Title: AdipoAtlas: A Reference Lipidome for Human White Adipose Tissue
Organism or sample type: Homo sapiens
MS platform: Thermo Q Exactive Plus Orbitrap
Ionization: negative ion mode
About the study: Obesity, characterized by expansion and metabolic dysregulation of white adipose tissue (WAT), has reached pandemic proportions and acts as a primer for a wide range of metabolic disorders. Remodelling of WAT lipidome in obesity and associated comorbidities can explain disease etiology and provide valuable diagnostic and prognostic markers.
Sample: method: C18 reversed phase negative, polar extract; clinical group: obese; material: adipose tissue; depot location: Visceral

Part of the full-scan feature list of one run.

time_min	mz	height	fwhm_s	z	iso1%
16.25	819.537	9.4e4	7	-	-
16.27	689.550	8.7e4	8	-	-
16.27	606.510	7.7e4	8	1	34
16.28	687.543	9.2e5	8	-	-
16.28	790.539	4.4e5	12	1	49
16.28	519.366	4.7e4	8	-	-
16.29	878.527	4.8e4	13	-	-
16.30	110.934	1.1e5	16	-	-
16.31	134.865	9.8e5	24	-	-
16.31	134.865	1.0e6	3	-	-
16.31	206.972	3.0e5	6	-	-
16.31	659.513	8.2e4	12	1	48
16.32	100.905	2.3e5	15	-	-
16.32	100.904	1.6e5	14	-	-
16.32	226.966	1.5e5	2	-	-
16.32	877.523	9.0e4	15	-	-
16.37	835.534	5.7e4	12	-	-
16.37	805.524	5.5e4	12	-	-
16.37	883.540	3.3e5	9	1	40
16.37	850.625	1.9e5	10	1	45
16.37	226.966	1.4e5	3	-	-
16.37	818.516	1.3e5	10	1	46
16.37	951.527	1.0e5	7	1	43
16.37	157.012	8.9e4	19	-	-
16.37	781.631	6.7e4	12	-	-
16.37	945.510	4.9e4	8	1	55
16.37	918.612	4.1e4	9	1	64
16.40	861.549	1.6e5	9	-	-
16.40	752.535	1.2e5	10	-	-
16.40	102.902	8.5e4	6	-	-
16.41	206.972	3.0e5	4	-	-
16.44	762.507	2.2e5	9	1	45
16.44	912.519	1.1e5	12	-	-
16.44	841.568	6.7e4	12	1	37
16.44	160.976	5.1e4	11	-	-
16.44	1479.111	4.9e4	7	1	76
16.44	844.532	4.1e5	13	-	-
16.44	862.552	7.8e4	10	1	36
16.44	788.523	7.1e4	9	-	-
16.44	906.502	4.0e4	10	1	46
16.46	746.513	1.4e5	15	-	-
16.46	766.515	4.1e4	14	1	62
16.47	913.522	5.3e4	12	-	-
16.48	773.581	6.3e5	14	1	42
16.48	720.497	3.4e5	10	1	52
16.48	178.978	2.2e5	10	-	-
16.48	845.535	1.8e5	14	1	28
16.48	784.549	7.8e4	15	-	-
16.49	810.566	7.5e4	16	-	-
16.50	108.935	1.5e5	11	-	-
16.51	132.868	1.1e6	2	-	-
16.51	115.021	5.5e4	8	-	-
16.52	115.920	1.1e5	7	-	-
16.52	556.494	8.1e4	11	-	-
16.53	139.007	1.7e5	5	-	-
16.53	100.905	1.5e5	9	-	-
16.54	811.568	4.4e4	12	-	-
16.55	132.868	1.1e6	3	-	-
16.55	828.567	1.1e6	11	1	21
16.55	886.553	7.1e5	10	1	33
16.55	956.518	4.2e4	15	-	-
16.57	894.547	5.7e5	13	-	-
16.57	816.531	7.1e4	11	1	43
16.58	853.579	9.3e5	14	1	30
16.58	744.563	2.8e5	10	1	41
16.58	206.972	2.3e5	15	-	-
16.58	716.522	4.0e4	13	-	-
16.60	920.563	1.4e5	12	-	-
16.60	740.524	1.3e5	13	1	55
16.60	953.536	7.8e4	9	-	-
16.61	112.985	1.2e6	2	-	-
16.61	962.535	1.4e5	12	1	56
16.61	121.029	8.7e4	5	-	-
16.62	895.551	2.8e5	14	-	-
16.62	888.559	5.2e4	11	-	-
16.63	112.985	1.2e6	8	-	-
16.63	115.920	1.0e5	7	-	-
16.63	921.566	8.0e4	11	1	26
16.63	226.966	6.1e4	8	-	-
16.63	160.976	4.6e4	3	-	-
16.63	762.584	4.0e4	11	-	-
16.63	794.534	3.7e5	11	1	52
16.64	617.511	5.7e4	9	-	-
16.67	139.007	2.1e5	17	-	-
16.67	226.966	4.6e4	4	-	-
16.67	160.976	4.2e4	11	-	-
16.68	747.518	2.3e5	14	-	-
16.68	668.508	1.9e5	12	-	-
16.68	688.492	1.5e5	11	-	-
16.68	761.581	9.2e4	11	-	-
16.69	554.513	3.2e5	11	-	-
16.69	100.905	1.3e5	9	-	-
16.69	878.591	9.7e4	15	1	58
16.69	644.547	8.5e4	11	1	48
16.69	239.059	4.9e4	10	-	-
16.70	590.492	2.7e5	10	1	36
16.70	766.539	1.7e5	11	1	51
16.70	820.549	1.7e5	13	1	51
16.70	748.521	9.2e4	13	-	-
16.70	461.363	8.8e4	9	1	33
